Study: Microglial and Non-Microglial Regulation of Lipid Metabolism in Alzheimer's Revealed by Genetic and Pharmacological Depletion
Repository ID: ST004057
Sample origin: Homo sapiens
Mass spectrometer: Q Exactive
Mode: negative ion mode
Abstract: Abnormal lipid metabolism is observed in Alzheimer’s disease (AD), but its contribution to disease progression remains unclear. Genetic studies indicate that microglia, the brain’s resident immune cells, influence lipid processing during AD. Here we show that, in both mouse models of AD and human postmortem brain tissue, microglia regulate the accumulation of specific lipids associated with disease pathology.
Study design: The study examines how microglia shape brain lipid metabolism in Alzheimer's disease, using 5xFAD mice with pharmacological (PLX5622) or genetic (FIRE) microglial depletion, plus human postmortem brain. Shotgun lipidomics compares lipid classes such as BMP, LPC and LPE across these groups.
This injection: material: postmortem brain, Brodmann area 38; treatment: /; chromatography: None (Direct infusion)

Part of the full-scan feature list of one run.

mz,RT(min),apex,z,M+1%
691.521,3.01,2.8e4,-,-
577.436,3.01,2.5e4,-,-
768.540,3.01,2.4e4,-,-
805.514,3.02,5.5e4,-,-
803.535,3.02,5.1e4,-,-
740.506,3.02,4.2e4,-,-
770.499,3.02,3.2e4,-,-
634.366,3.03,4.5e4,-,-
855.494,3.03,4.2e4,-,-
700.521,3.03,4.1e4,-,-
908.632,3.03,3.8e4,-,-
607.380,3.03,3.1e4,-,-
696.366,3.03,2.5e4,-,-
618.875,3.03,2.2e4,-,-
722.464,3.06,6.7e4,2,88
659.380,3.06,5.9e4,-,-
600.489,3.06,5.8e4,-,-
700.981,3.06,3.8e4,-,-
795.437,3.06,3.6e4,-,-
801.398,3.06,3.0e4,-,-
804.341,3.06,2.3e4,-,-
592.358,3.07,6.4e4,-,-
604.357,3.07,4.5e4,-,-
700.411,3.07,3.2e4,-,-
634.942,3.07,2.6e4,-,-
805.551,3.07,2.6e4,-,-
576.443,3.08,6.6e4,-,-
942.800,3.08,6.5e4,-,-
593.868,3.08,6.5e4,-,-
801.540,3.08,6.2e4,-,-
734.966,3.08,5.6e4,-,-
593.231,3.08,5.6e4,-,-
681.467,3.08,5.5e4,-,-
819.511,3.08,5.5e4,-,-
562.515,3.08,5.4e4,-,-
745.496,3.08,5.3e4,-,-
823.560,3.08,5.3e4,-,-
822.572,3.08,5.2e4,-,-
678.458,3.08,5.1e4,-,-
711.361,3.08,4.9e4,-,-
710.945,3.08,4.8e4,-,-
976.921,3.08,4.8e4,-,-
787.847,3.08,4.7e4,-,-
674.478,3.08,4.7e4,-,-
782.528,3.08,4.6e4,-,-
587.497,3.08,4.6e4,-,-
558.061,3.08,4.5e4,-,-
650.061,3.08,4.4e4,-,-
934.934,3.08,4.3e4,-,-
724.941,3.08,4.0e4,-,-
810.938,3.08,3.9e4,-,-
849.504,3.08,3.8e4,-,-
664.342,3.08,3.8e4,-,-
853.838,3.08,3.8e4,-,-
783.494,3.08,3.4e4,-,-
693.439,3.08,3.1e4,-,-
598.355,3.08,2.9e4,-,-
576.783,3.11,3.0e4,-,-
762.514,3.11,2.7e4,-,-
782.490,3.12,6.5e4,-,-
735.289,3.12,6.1e4,-,-
678.398,3.12,5.2e4,-,-
698.966,3.12,4.5e4,-,-
632.324,3.12,4.1e4,-,-
589.277,3.12,2.5e4,-,-
743.535,3.12,2.1e4,-,-
876.615,3.12,2.0e4,-,-
711.973,3.13,6.9e4,-,-
726.537,3.13,6.8e4,-,-
551.185,3.13,5.7e4,-,-
771.511,3.13,5.7e4,-,-
769.528,3.13,5.7e4,-,-
892.525,3.13,4.7e4,-,-
682.584,3.13,4.5e4,-,-
991.520,3.13,4.4e4,-,-
821.546,3.13,4.0e4,-,-
955.556,3.13,3.3e4,-,-
975.525,3.13,3.1e4,-,-
674.397,3.13,3.1e4,-,-
864.495,3.13,2.9e4,-,-
777.520,3.13,2.8e4,-,-
870.543,3.13,2.8e4,-,-
643.428,3.13,2.4e4,-,-
943.794,3.13,2.2e4,-,-
976.775,3.14,6.2e4,-,-
980.560,3.14,6.2e4,-,-
977.540,3.14,5.3e4,-,-
844.556,3.14,5.2e4,-,-
721.496,3.14,4.5e4,-,-
606.874,3.14,4.3e4,1,58
694.950,3.14,4.1e4,-,-
678.459,3.14,3.9e4,-,-
817.528,3.14,3.8e4,-,-
800.516,3.14,3.2e4,-,-
741.935,3.14,3.1e4,-,-
736.434,3.14,3.0e4,-,-
566.948,3.14,2.9e4,-,-
994.935,3.14,2.9e4,-,-
840.526,3.14,2.9e4,-,-
781.513,3.14,2.8e4,-,-
